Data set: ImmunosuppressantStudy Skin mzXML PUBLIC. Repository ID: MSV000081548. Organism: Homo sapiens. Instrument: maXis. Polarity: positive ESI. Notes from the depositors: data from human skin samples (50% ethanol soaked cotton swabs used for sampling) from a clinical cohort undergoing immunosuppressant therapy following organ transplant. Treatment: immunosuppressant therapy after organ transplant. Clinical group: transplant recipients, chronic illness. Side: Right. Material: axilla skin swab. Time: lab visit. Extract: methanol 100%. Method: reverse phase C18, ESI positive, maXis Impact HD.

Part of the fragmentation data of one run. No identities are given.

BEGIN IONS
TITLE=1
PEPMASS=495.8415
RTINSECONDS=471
117.0950 4
173.1520 4
270.3158 10
271.3153 6
311.2202 5
313.2014 4
327.2478 4
369.2582 5
371.2394 7
372.2456 4
389.2509 8
390.2560 4
429.2803 3
445.3127 3
447.2951 4
485.3434 3
495.8415 100
END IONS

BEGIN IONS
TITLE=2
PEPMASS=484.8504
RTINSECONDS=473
111.0809 79
115.0746 82
117.0887 95
147.0846 82
163.1104 82
173.1543 100
175.1519 76
181.0912 84
199.1173 87
222.1255 79
313.2715 89
333.1955 87
367.1333 84
367.3437 89
429.2728 55
443.3036 95
466.5484 84
483.3032 76
END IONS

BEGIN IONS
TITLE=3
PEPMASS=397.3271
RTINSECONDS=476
97.0552 6
103.0503 6
121.1062 6
136.0847 6
137.0272 7
149.0956 5
205.0736 7
223.0921 4
255.1071 6
307.1601 6
311.2961 13
312.3022 4
327.9924 7
369.9688 5
395.1981 4
397.3301 100
END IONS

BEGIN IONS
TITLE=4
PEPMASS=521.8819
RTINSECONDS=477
115.1132 31
117.0908 73
153.0931 24
173.1531 100
233.1760 39
270.3219 37
271.3204 24
296.3326 25
298.3446 61
299.3497 30
369.2584 26
371.2404 29
389.2509 43
427.3055 26
429.2825 27
447.2946 32
485.3432 25
505.3304 29
END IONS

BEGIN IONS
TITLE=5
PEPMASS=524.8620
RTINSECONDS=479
115.1120 4
117.0928 2
173.1532 5
174.1590 2
231.1973 2
311.2201 3
369.2590 4
371.2437 5
387.2729 3
389.2491 2
427.2983 3
429.2821 3
430.2870 2
445.3109 4
503.3556 2
505.3332 3
522.5967 65
524.8620 100
END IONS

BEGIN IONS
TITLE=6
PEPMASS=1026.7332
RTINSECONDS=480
115.1126 1
116.1168 1
173.1551 3
174.1588 2
231.1956 1
232.1995 1
1022.7814 3
1023.7793 1
1024.7888 1
1026.7345 100
END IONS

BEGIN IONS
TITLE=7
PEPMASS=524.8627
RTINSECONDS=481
115.1126 3
117.0924 3
173.1552 5
231.1951 2
270.3160 2
311.2204 2
313.2003 2
369.2596 2
371.2397 2
389.2501 2
429.2840 3
445.3119 2
447.2902 2
487.3258 2
505.3344 2
506.3424 2
522.5965 57
524.8619 100
END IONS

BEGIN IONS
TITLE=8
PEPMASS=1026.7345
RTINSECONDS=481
115.1136 1
117.0916 1
173.1542 3
174.1575 1
231.1957 1
1022.7779 2
1023.7855 1
1026.7347 100
END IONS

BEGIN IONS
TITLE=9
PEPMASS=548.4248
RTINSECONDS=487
115.1150 18
117.0909 68
173.1547 100
175.1331 43
231.1953 43
233.1726 32
249.1466 17
273.1723 17
298.3441 45
299.3526 22
371.2422 23
389.2566 26
427.2983 25
447.2937 18
485.3476 17
505.3379 29
543.3989 27
546.5971 38
END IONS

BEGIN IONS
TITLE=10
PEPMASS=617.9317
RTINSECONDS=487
89.0626 43
133.0853 98
134.0880 31
161.1197 22
177.1130 34
186.0746 30
197.1383 25
267.9428 26
283.1711 48
289.1605 29
290.9357 29
377.2073 22
393.9780 26
457.9866 24
475.9884 66
477.9821 26
540.0041 100
558.0186 32
END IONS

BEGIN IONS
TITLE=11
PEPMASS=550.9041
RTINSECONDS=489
115.1134 43
117.0928 64
173.1546 100
175.1344 20
231.1957 33
233.1752 20
298.3480 33
311.2180 29
369.2599 23
371.2421 29
387.2716 15
389.2527 15
427.3011 16
429.2810 32
447.2948 14
485.3453 14
487.3260 14
548.6114 22
END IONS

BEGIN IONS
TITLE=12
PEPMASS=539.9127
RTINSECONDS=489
115.0777 15
115.1120 39
117.0920 75
173.1550 100
174.1626 14
175.1339 24
233.1774 26
311.2186 23
313.1997 14
369.2628 25
371.2397 36
387.2727 20
427.3051 15
429.2816 24
445.3142 23
487.3214 14
503.3578 14
537.6151 13
END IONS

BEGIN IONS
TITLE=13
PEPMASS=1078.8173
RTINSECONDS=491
101.0966 2
115.0761 3
115.1133 34
116.1163 3
117.0924 19
157.1214 3
159.1395 4
173.1547 100
174.1577 13
175.1336 9
231.1956 33
232.1974 4
233.1746 12
289.2362 11
291.2177 3
347.2763 4
349.2582 2
1078.8163 66
END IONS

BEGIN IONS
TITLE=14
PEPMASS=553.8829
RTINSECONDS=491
115.1133 2
117.0916 1
173.1550 5
231.1947 1
255.1556 1
311.2196 2
369.2613 2
371.2403 1
387.2721 1
427.3018 1
429.2820 1
445.3136 1
447.2889 1
487.3253 2
543.3860 1
550.6271 7
551.6304 8
553.8834 100
END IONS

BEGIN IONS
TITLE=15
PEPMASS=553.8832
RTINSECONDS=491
115.1127 2
117.0924 2
173.1548 5
231.1943 1
311.2194 2
312.2254 1
369.2616 2
371.2436 3
387.2735 2
427.3040 2
429.2841 2
445.3140 1
447.2924 1
487.3232 2
505.3330 1
550.6277 8
551.6314 9
553.8836 100
END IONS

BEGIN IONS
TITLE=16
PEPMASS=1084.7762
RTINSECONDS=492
115.1139 1
117.0914 1
173.1551 5
174.1562 1
231.1930 1
1080.8252 3
1081.8279 1
1084.7775 100
END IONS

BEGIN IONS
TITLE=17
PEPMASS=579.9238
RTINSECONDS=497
115.1142 35
117.0923 40
173.1533 100
231.1960 22
233.1720 53
255.2297 29
256.2345 22
291.1520 22
311.2184 25
313.1996 24
371.2416 22
387.2753 33
427.3058 29
429.2830 35
430.2717 24
445.3039 35
447.2907 22
504.3591 24
END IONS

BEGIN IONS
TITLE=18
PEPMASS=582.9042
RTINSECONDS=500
115.1123 2
117.0928 1
173.1548 5
174.1573 1
231.1965 1
311.2213 1
369.2609 2
371.2390 2
387.2735 1
389.2501 1
427.3008 1
429.2830 2
445.3114 1
447.2929 1
487.3243 1
543.3835 1
563.3755 1
582.9037 100
END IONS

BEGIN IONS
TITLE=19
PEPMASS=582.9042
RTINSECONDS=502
115.1135 2
173.1546 4
231.1950 1
311.2208 1
369.2616 2
371.2406 2
387.2705 1
427.3003 1
429.2813 1
445.3111 1
485.3440 1
563.3749 1
582.9041 100
END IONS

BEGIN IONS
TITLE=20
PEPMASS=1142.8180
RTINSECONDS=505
118.9758 3
136.1149 4
173.1330 3
173.1523 6
181.1153 3
233.1759 4
243.8441 3
261.0672 3
309.2155 3
479.3925 6
484.3114 3
601.4968 3
719.7478 4
1137.8706 3
1138.8374 4
1138.8853 4
1139.8550 3
1142.8180 100
END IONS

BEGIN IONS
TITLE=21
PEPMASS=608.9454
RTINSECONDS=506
115.0772 19
115.0995 18
115.1133 30
117.0927 36
173.1533 91
174.1613 21
175.1347 38
231.1974 34
255.2329 39
262.2510 20
281.2491 46
283.2639 100
309.2812 22
311.2929 35
369.2651 18
389.2571 19
485.3437 22
487.3253 27
END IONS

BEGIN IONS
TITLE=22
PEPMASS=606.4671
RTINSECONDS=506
115.1143 36
117.0929 73
173.1537 100
174.1581 27
175.1310 24
231.1961 44
253.2157 25
255.2367 37
281.2486 27
283.2636 34
289.2400 29
291.2210 22
307.2527 26
309.2780 37
311.2930 27
371.2435 28
387.2741 22
429.2805 27
END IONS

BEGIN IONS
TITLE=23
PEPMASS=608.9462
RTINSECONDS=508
115.1130 48
117.0920 50
173.1548 100
174.1577 15
175.1329 17
231.1965 33
233.1722 29
255.2328 12
283.2634 26
311.2206 17
311.2961 13
369.2592 16
371.2401 24
387.2733 12
429.2825 19
445.3133 17
485.3466 15
563.3732 11
END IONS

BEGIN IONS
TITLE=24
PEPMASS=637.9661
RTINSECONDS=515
115.1136 22
117.0936 12
173.1551 34
174.1563 11
175.1335 27
231.1959 20
233.1758 16
283.2625 100
284.2682 17
309.2785 48
310.2785 16
311.2936 44
312.2959 9
369.2610 10
371.2401 13
429.2784 12
487.3327 12
611.4227 9
END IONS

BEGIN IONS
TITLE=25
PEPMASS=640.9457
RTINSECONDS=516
115.1138 4
117.0910 2
173.1549 6
231.1952 3
283.2619 7
284.2653 3
309.2774 3
311.2192 3
311.2952 6
312.2965 3
371.2403 4
387.2675 2
429.2818 4
487.3254 2
543.3872 2
621.4216 2
638.6063 3
640.9457 100
END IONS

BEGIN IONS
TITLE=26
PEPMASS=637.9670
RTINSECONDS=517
115.1132 37
117.0921 33
173.1546 100
175.1326 12
231.1950 26
233.1740 18
283.2635 40
284.2664 10
309.2777 24
311.2199 11
311.2935 17
369.2610 11
371.2394 18
387.2700 11
427.3016 11
429.2849 10
485.3443 12
487.3228 10
END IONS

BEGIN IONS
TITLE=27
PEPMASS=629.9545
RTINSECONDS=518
115.1132 38
117.0922 47
173.1543 100
174.1578 19
175.1349 16
231.1964 39
233.1744 26
311.2207 23
369.2619 30
371.2412 24
387.2675 19
427.3020 19
429.2839 26
445.3134 19
485.3454 15
487.3238 19
543.3864 15
601.4271 15
END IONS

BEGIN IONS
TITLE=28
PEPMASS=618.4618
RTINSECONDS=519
117.0933 33
175.1335 24
211.0945 20
297.2832 20
319.1553 18
331.9589 19
332.9411 25
333.1675 23
335.1836 30
393.9719 21
413.9813 23
455.9935 20
477.9872 58
540.0073 100
558.0206 26
559.5158 25
616.4280 17
616.4690 24
END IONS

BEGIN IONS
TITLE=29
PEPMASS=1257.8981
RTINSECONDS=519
115.1138 5
116.1155 1
117.0928 3
118.0956 1
159.1365 1
173.1543 14
174.1572 3
175.1342 2
231.1967 3
233.1754 1
289.2378 1
290.2428 1
291.2162 1
1252.9406 3
1253.9437 7
1254.9502 5
1255.9541 4
1257.8981 100
END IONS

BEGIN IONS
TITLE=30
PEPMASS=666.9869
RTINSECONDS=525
115.1135 32
117.0924 43
173.1542 100
174.1569 10
175.1350 14
231.1952 25
232.2000 11
233.1756 25
283.2622 13
289.2396 14
309.2776 41
310.2812 13
311.2949 78
312.2997 18
369.2600 11
371.2392 22
429.2808 18
485.3423 11
END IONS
